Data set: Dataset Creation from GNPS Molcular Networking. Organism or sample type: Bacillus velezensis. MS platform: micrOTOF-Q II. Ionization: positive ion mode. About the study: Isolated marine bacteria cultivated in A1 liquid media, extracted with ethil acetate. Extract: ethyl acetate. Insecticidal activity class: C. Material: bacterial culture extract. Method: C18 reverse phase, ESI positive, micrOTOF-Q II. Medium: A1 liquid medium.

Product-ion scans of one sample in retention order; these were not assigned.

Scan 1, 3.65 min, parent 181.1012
# m/e,RelativeIntensity
56.065,14
94.064,42
95.994,21
96.055,28
97.964,18
99.055,15
104.058,15
106.055,23
109.057,23
120.068,37
121.086,27
122.058,100
125.071,33
127.071,31
132.069,46
133.072,24
136.081,19
146.082,14
150.071,20
152.104,19
164.121,19
165.054,32

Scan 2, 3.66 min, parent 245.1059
# m/e,RelativeIntensity
98.057,14
125.070,100
126.069,6
130.062,5
153.096,4
181.101,35
182.103,3

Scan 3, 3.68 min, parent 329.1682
# m/e,RelativeIntensity
97.075,10
104.059,6
109.076,20
113.033,3
120.067,5
121.069,3
122.087,3
123.086,9
124.069,5
144.050,6
182.094,4
224.926,4
255.075,3
257.025,6
267.185,4
273.086,4
278.012,3
294.091,9
296.151,3
309.133,7
327.134,10
329.167,100

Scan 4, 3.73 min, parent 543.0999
# m/e,RelativeIntensity
113.071,5
267.076,5
278.074,6
294.048,7
296.102,12
297.118,19
298.115,54
299.094,15
300.119,11
301.106,14
301.268,5
302.014,4
302.106,15
317.023,44
326.149,5
340.045,8
352.045,7
479.095,12
481.096,5
515.226,5
541.087,6
543.102,100

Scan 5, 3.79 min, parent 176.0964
# m/e,RelativeIntensity
91.024,17
92.048,9
93.055,22
94.074,14
99.010,16
100.070,100
102.040,9
103.050,12
104.047,51
107.047,15
108.137,3
109.071,8
112.028,14
119.048,9
126.032,8
127.041,11
130.094,7
134.068,9
136.039,13
149.105,10
158.060,9

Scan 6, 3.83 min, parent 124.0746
# m/e,RelativeIntensity
95.058,100

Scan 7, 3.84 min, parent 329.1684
# m/e,RelativeIntensity
97.080,4
101.074,2
105.056,2
108.054,2
109.074,16
121.045,2
123.089,4
130.067,2
134.079,2
155.083,3
162.047,2
265.173,2
269.205,2
273.060,2
296.086,2
299.006,2
309.123,2
310.107,3
311.159,9
313.135,3
327.098,8
329.171,100

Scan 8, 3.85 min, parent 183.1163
# m/e,RelativeIntensity
94.059,47
95.055,43
97.966,39
98.016,45
100.073,100
102.048,54
104.041,41
106.049,59
110.003,35
122.055,47
124.078,32
126.050,52
127.080,53
134.061,75
135.088,52
136.072,38
137.030,40
149.079,45
150.036,36
156.148,40
165.064,63
166.099,58

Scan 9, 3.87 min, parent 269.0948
# m/e,RelativeIntensity
97.058,38
98.088,37
100.069,77
101.021,42
104.038,44
105.041,38
108.048,48
114.050,27
122.077,37
123.066,99
124.072,100
127.062,51
133.080,34
136.056,26
144.071,38
148.088,54
175.078,40
184.101,47
237.022,39
251.071,58
253.132,45
267.105,58

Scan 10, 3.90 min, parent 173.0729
# m/e,RelativeIntensity
45.909,14
91.051,24
100.072,4
102.044,72
103.047,100
109.933,4
113.035,18
114.071,3
128.046,47
129.063,18
130.064,93
131.066,14
132.068,12
145.071,30

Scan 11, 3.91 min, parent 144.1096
# m/e,RelativeIntensity
96.053,4
99.008,17
112.025,48
113.029,100
114.039,32
115.064,5
117.061,10
126.036,33

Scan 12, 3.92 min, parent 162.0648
# m/e,RelativeIntensity
91.048,25
93.042,14
99.012,14
103.049,29
104.049,24
105.072,100
106.062,46
107.077,11
114.089,27
118.025,3
119.035,9
120.053,94
121.048,25
122.074,14
146.094,13

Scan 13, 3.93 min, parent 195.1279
# m/e,RelativeIntensity
56.905,11
91.044,46
93.093,7
94.061,7
95.052,24
96.051,11
96.108,15
100.086,61
101.047,28
106.060,39
107.051,46
108.079,100
110.063,34
111.088,36
117.053,24
118.063,91
120.049,41
121.070,36
133.053,30
134.877,28
135.087,23
152.109,21

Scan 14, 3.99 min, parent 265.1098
# m/e,RelativeIntensity
96.039,19
97.063,9
100.070,19
103.048,13
107.066,13
109.054,9
113.066,6
114.038,10
118.062,8
122.054,8
123.087,10
124.073,10
133.068,8
134.069,8
135.063,6
149.120,9
165.096,9
174.054,9
188.126,9
249.077,8
263.121,100
265.108,46

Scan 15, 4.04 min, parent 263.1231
# m/e,RelativeIntensity
44.971,4
94.052,4
96.071,4
100.073,14
101.053,5
103.057,2
105.041,5
106.072,2
107.071,6
110.058,5
111.051,4
115.056,3
118.062,3
120.043,4
121.045,3
122.056,2
125.067,2
127.963,2
128.058,2
135.060,2
147.085,3
263.123,100

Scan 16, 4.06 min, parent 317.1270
# m/e,RelativeIntensity
91.055,15
106.044,12
109.050,15
110.075,18
111.965,15
118.057,11
121.082,17
129.056,15
130.069,100
133.042,12
137.048,11
140.008,11
148.010,11
158.056,27
160.078,13
161.098,12
273.085,15
274.066,12
298.078,14
300.140,29
315.168,47
317.128,36

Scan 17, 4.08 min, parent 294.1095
# m/e,RelativeIntensity
93.051,24
105.049,58
107.058,61
109.045,28
111.055,27
114.056,29
117.051,29
119.061,29
120.040,31
122.056,29
128.986,27
134.096,21
136.057,33
148.048,36
149.026,35
152.072,25
164.085,37
251.084,25
267.018,18
274.829,27
275.119,58
292.128,100

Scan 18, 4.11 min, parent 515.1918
# m/e,RelativeIntensity
110.064,5
155.061,5
192.844,5
202.988,4
267.089,13
269.092,100
270.081,18
271.092,7
272.118,4
276.115,5
285.120,5
287.034,6
297.109,7
301.105,4
319.039,5
360.134,6
368.142,4
370.170,5
374.060,4
438.120,4
464.217,4
515.188,11

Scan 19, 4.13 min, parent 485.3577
# m/e,RelativeIntensity
95.049,2
102.087,20
103.093,2
108.044,2
113.075,2
114.092,2
122.046,2
271.103,3
281.083,3
293.194,2
295.103,2
306.124,2
310.081,2
316.099,2
328.107,3
329.034,2
359.071,2
360.108,3
371.023,2
385.278,3
483.207,3
485.358,100

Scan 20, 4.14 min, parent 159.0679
# m/e,RelativeIntensity
90.033,62
92.037,16
98.002,83
99.015,54
101.028,9
102.040,53
103.047,80
104.054,53
112.018,84
115.042,69
116.043,41
118.022,62
119.926,30
120.051,73
124.015,94
129.066,57
130.062,100
133.050,50
133.855,8
142.049,57
156.975,27

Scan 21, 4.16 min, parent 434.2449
# m/e,RelativeIntensity
111.055,7
133.094,9
139.089,5
154.084,10
230.064,6
256.115,6
263.150,27
264.069,6
264.162,14
265.163,6
274.015,5
305.992,6
320.082,5
324.077,8
382.100,6
387.134,6
397.042,7
403.167,5
415.205,7
432.205,11
432.362,6
434.244,100

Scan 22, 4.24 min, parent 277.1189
# m/e,RelativeIntensity
89.043,31
91.048,66
92.053,29
97.059,44
103.046,31
107.058,100
108.069,62
110.057,29
117.054,38
118.062,35
120.041,26
121.040,49
123.071,57
134.059,33
136.081,68
138.083,34
153.033,29
257.106,32
258.081,43
259.102,74
261.138,43
275.110,81

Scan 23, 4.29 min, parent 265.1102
# m/e,RelativeIntensity
91.049,6
102.085,5
104.046,8
108.057,17
111.049,14
113.029,14
115.047,7
118.060,7
120.041,16
121.051,20
122.068,71
123.071,34
125.066,6
126.064,8
130.061,6
144.043,7
145.041,7
146.061,6
161.058,6
249.098,6
263.128,100
265.113,70

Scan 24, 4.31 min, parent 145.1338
# m/e,RelativeIntensity
98.003,15
99.017,19
112.020,100
112.855,12
112.953,8
113.029,73
116.019,17
126.044,18

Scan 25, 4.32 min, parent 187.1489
# m/e,RelativeIntensity
86.094,14
87.098,3
97.009,4
99.066,3
103.041,4
104.055,6
105.049,6
111.045,5
112.035,8
114.029,3
115.054,10
128.105,100
129.045,4
129.103,6
131.073,3
145.135,41
146.134,3
156.059,3

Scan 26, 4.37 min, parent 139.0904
# m/e,RelativeIntensity
94.051,10
95.051,14
96.061,46
97.058,9
108.060,59
109.074,100
110.862,6
121.075,96
122.076,42
123.941,4

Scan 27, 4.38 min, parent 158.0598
# m/e,RelativeIntensity
89.029,12
97.075,20
98.005,38
98.135,3
102.042,19
103.051,65
115.032,7
130.060,100
131.077,15
144.058,17
144.189,7

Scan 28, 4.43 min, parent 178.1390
# m/e,RelativeIntensity
91.049,48
93.061,31
96.036,30
100.074,26
103.056,100
104.054,40
105.064,24
108.077,27
109.067,30
112.029,24
115.051,24
117.041,29
118.057,37
120.051,81
121.066,45
130.063,46
131.065,37
132.073,24
134.072,28
157.069,26
160.064,29
161.119,25

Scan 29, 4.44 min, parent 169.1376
# m/e,RelativeIntensity
96.077,8
98.092,38
107.053,13
108.040,100
109.064,6
120.030,13
122.097,21
124.071,23
126.048,22
135.052,16
138.071,9
139.089,8

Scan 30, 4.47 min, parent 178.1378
# m/e,RelativeIntensity
89.028,19
96.037,30
97.066,34
104.047,35
106.055,66
107.021,25
108.075,50
109.081,36
110.073,55
116.049,39
117.036,23
119.066,48
120.054,90
121.074,52
122.057,57
130.064,100
131.058,75
135.115,26
136.015,43
144.047,32
152.968,30
162.066,19

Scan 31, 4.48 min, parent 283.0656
# m/e,RelativeIntensity
93.044,10
94.034,9
96.071,10
97.013,14
103.051,44
105.064,19
106.069,10
108.049,25
110.073,100
111.061,11
120.080,46
123.079,46
128.047,9
130.067,63
158.061,41
159.069,19
257.139,20
265.054,15
266.058,9
267.155,16
268.091,15
283.064,35

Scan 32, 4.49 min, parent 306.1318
# m/e,RelativeIntensity
97.030,8
103.044,10
105.072,9
106.050,8
120.111,8
121.067,10
122.066,13
123.077,11
124.078,8
130.064,9
131.046,16
137.045,8
146.078,10
158.054,9
164.084,10
273.068,9
274.118,13
287.145,11
290.185,9
295.936,8
304.149,9
306.132,100

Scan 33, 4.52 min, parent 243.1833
# m/e,RelativeIntensity
96.042,4
98.000,4
98.053,3
99.025,6
102.088,100
105.065,8
110.040,3
112.021,30
113.028,98
114.035,8
115.031,7
123.117,16
124.067,4
125.071,8
126.032,48
128.858,3
129.054,4
130.066,9
133.989,4
143.074,4
144.048,24
145.047,7

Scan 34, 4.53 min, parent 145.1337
# m/e,RelativeIntensity
91.050,11
99.022,13
102.047,11
103.038,13
108.033,12
112.021,47
113.028,100
115.047,9
118.054,5
126.033,13
127.057,15

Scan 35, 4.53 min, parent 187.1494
# m/e,RelativeIntensity
86.090,6
97.006,9
99.024,16
103.117,4
104.045,4
106.068,8
107.068,10
112.031,6
116.048,5
128.106,100
129.106,5
138.031,5
139.046,5
145.134,47
170.058,5

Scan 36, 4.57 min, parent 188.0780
# m/e,RelativeIntensity
97.005,55
98.011,11
99.024,76
104.046,10
106.065,100
107.073,60
111.035,8
112.028,13
113.030,10
117.058,16
118.062,13
128.107,87
129.111,9
130.062,13
138.037,55
139.042,64
140.050,67
145.136,36
146.131,9
152.051,18
170.064,65
172.061,10

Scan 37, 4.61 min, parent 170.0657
# m/e,RelativeIntensity
85.011,16
95.068,22
97.006,16
99.022,73
104.053,18
107.099,26
108.040,79
109.058,20
115.044,13
122.054,25
123.077,23
126.053,29
130.055,30
139.045,100
141.067,17
170.063,17

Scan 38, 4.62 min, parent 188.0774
# m/e,RelativeIntensity
94.060,21
97.007,90
98.009,9
99.022,80
100.021,9
103.052,8
106.064,88
107.071,78
112.017,12
113.031,11
117.059,11
118.064,20
128.106,19
138.039,74
139.045,78
140.050,81
141.056,7
146.062,8
147.066,10
152.050,28
170.064,100
171.069,18

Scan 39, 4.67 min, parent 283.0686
# m/e,RelativeIntensity
103.056,11
104.053,4
108.054,3
109.068,4
110.068,9
111.049,3
112.020,4
115.055,6
120.078,10
122.068,44
123.078,96
124.076,6
130.063,98
131.067,9
143.990,4
158.057,26
159.075,9
265.059,24
266.072,6
267.065,5
281.117,8
283.067,100

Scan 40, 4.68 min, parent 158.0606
# m/e,RelativeIntensity
89.028,24
92.058,25
97.997,27
103.040,35
104.052,26
111.098,23
115.049,17
116.992,8
128.039,35
129.067,17
130.067,100
130.891,12
134.052,16

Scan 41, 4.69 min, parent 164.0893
# m/e,RelativeIntensity
94.062,35
95.018,15
103.044,27
103.127,11
104.045,23
104.957,7
105.069,100
105.989,5
106.063,47
107.038,19
109.071,24
119.054,27
120.080,16
121.055,7
122.099,18
123.066,22
125.041,20
136.091,20

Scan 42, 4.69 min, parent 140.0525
# m/e,RelativeIntensity
94.061,40
107.080,31
121.074,100
122.071,13
122.154,29

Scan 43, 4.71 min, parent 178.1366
# m/e,RelativeIntensity
92.043,7
94.061,11
97.079,8
103.051,22
104.056,13
106.074,11
107.066,17
108.078,65
109.074,46
111.095,8
117.052,7
118.066,10
120.078,10
121.072,40
122.075,15
123.089,15
130.068,28
131.061,17
133.076,11
135.089,25
149.098,13
178.133,100

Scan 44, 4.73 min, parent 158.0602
# m/e,RelativeIntensity
94.043,76
94.104,13
95.044,34
96.039,34
96.940,13
98.071,32
99.035,39
102.042,45
103.055,40
107.047,34
111.069,44
125.020,23
130.074,25
130.898,7
130.974,7
140.025,100
142.007,44
143.049,26
145.055,11
146.063,37

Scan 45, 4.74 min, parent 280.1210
# m/e,RelativeIntensity
103.049,15
105.046,21
106.062,23
107.043,58
108.039,21
110.052,23
117.056,21
118.060,18
123.071,16
124.066,19
128.048,17
130.093,25
133.054,29
145.072,17
149.018,32
156.062,21
167.106,16
179.043,16
263.120,41
264.173,56
278.150,52
280.123,100

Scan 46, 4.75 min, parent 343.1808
# m/e,RelativeIntensity
91.050,2
100.043,2
103.049,2
107.046,6
109.095,2
110.071,2
111.076,2
113.061,2
123.094,2
125.060,2
126.032,2
132.087,2
149.124,2
264.097,2
276.074,2
281.032,2
293.125,2
324.116,8
325.174,8
326.159,2
341.137,3
343.183,100

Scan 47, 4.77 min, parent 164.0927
# m/e,RelativeIntensity
89.038,33
90.038,62
101.048,52
103.049,79
104.052,47
105.077,100
106.068,95
108.088,43
109.047,40
116.046,59
119.052,84
120.050,32
121.077,41
122.049,18
137.062,30
150.097,34
162.077,40

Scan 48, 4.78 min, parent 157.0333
# m/e,RelativeIntensity
93.946,9
94.037,100
95.031,11
97.010,37
102.041,30
102.124,7
103.047,21
107.019,16
112.016,16
114.036,13
120.988,5
125.023,18
126.074,17
130.062,27
140.034,37

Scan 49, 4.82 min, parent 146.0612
# m/e,RelativeIntensity
102.044,42
103.058,78
113.024,100
116.061,48
126.034,40
127.065,22
127.917,7
142.062,51
146.061,38

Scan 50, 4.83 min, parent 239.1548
# m/e,RelativeIntensity
95.056,18
101.068,56
104.047,51
106.086,50
107.065,57
109.057,45
110.056,37
111.039,100
113.047,34
113.926,16
115.051,33
119.075,48
123.075,35
124.080,53
125.072,14
128.043,37
129.051,29
130.060,47
133.080,46
158.075,29
164.079,38
215.790,14

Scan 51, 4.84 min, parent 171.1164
# m/e,RelativeIntensity
85.097,21
98.094,38
102.036,22
107.049,100
110.068,23
112.010,18
113.038,14
123.008,17
127.988,10
129.052,18
131.080,27

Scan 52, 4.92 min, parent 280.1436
# m/e,RelativeIntensity
95.870,14
96.051,23
99.034,21
104.003,15
106.058,17
108.042,45
120.045,66
121.043,100
122.066,72
123.071,49
130.068,60
132.038,18
150.110,14
164.090,96
187.025,16
193.049,18
262.146,30
263.068,20
263.181,22
264.123,23
278.113,14
278.198,14

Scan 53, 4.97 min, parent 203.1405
# m/e,RelativeIntensity
91.044,11
96.036,13
102.088,100
103.053,52
104.048,18
107.045,25
109.034,9
114.100,13
115.055,23
116.060,21
118.068,17
120.078,17
121.063,42
127.040,23
128.101,8
129.043,9
130.062,16
131.048,25
144.061,9
161.134,19
172.125,9
184.092,10

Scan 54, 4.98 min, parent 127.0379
# m/e,RelativeIntensity
109.020,25
127.040,100

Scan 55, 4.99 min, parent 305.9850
# m/e,RelativeIntensity
93.039,15
94.064,18
97.070,18
100.072,17
106.066,16
107.053,40
111.041,14
123.006,16
123.072,28
124.095,14
126.090,15
137.047,15
138.074,14
143.069,19
163.061,17
164.117,15
261.163,14
273.129,16
277.124,41
278.111,36
290.121,14
305.982,100

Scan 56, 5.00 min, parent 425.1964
# m/e,RelativeIntensity
107.041,74
108.062,70
118.056,100
130.068,78
131.062,83
135.090,63
169.046,65
286.125,72
293.244,67
315.102,91
321.138,70
326.106,67
327.123,80
331.986,67
350.006,94
381.179,63
386.091,89
391.137,70
392.060,83
392.205,70
397.051,76
407.174,82

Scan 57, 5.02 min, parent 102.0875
# m/e,RelativeIntensity
59.193,100

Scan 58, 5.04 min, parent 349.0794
# m/e,RelativeIntensity
103.048,5
121.075,6
123.081,6
146.062,15
147.066,5
151.102,5
167.089,5
258.096,7
259.084,14
273.159,5
274.113,4
303.075,12
304.146,4
315.103,4
316.127,4
316.232,5
317.133,6
319.124,9
320.100,7
321.077,4
347.143,5
349.083,100

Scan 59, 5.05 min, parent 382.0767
# m/e,RelativeIntensity
112.017,18
142.066,21
160.062,21
264.087,19
277.113,31
278.088,22
283.110,18
290.120,34
293.047,28
305.981,100
321.994,33
335.022,23
336.176,24
338.124,22
351.130,19
363.124,35
363.299,23
363.424,19
364.068,50
365.147,19
367.117,19
380.111,29

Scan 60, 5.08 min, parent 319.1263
# m/e,RelativeIntensity
95.014,15
98.090,16
106.080,18
118.053,18
121.080,15
123.064,19
130.061,26
133.070,19
139.084,16
154.066,17
156.027,16
157.073,15
265.171,16
266.100,26
270.162,17
289.121,22
299.109,30
300.116,23
301.123,100
302.124,21
303.139,55
317.118,41

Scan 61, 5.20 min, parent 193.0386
# m/e,RelativeIntensity
86.011,40
94.060,100
98.052,41
101.030,94
102.039,86
103.040,37
107.048,44
109.071,44
112.041,48
116.059,44
118.053,72
120.065,62
122.057,40
127.056,38
133.049,74
134.056,40
146.984,38
147.091,39
159.057,54
160.039,44
177.069,39
191.091,57

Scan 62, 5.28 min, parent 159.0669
# m/e,RelativeIntensity
100.074,53
102.039,54
103.070,30
104.142,25
105.978,19
115.067,58
116.040,42
116.984,8
121.036,22
130.075,100
131.071,47
145.078,61

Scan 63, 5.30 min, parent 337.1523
# m/e,RelativeIntensity
94.059,31
100.065,30
106.075,30
108.056,37
121.058,34
130.063,86
132.052,31
144.112,31
146.107,34
173.115,43
233.060,37
235.086,31
261.121,100
263.108,50
268.038,31
273.078,37
277.120,37
289.116,31
290.139,31
308.093,33
316.040,34
335.106,48
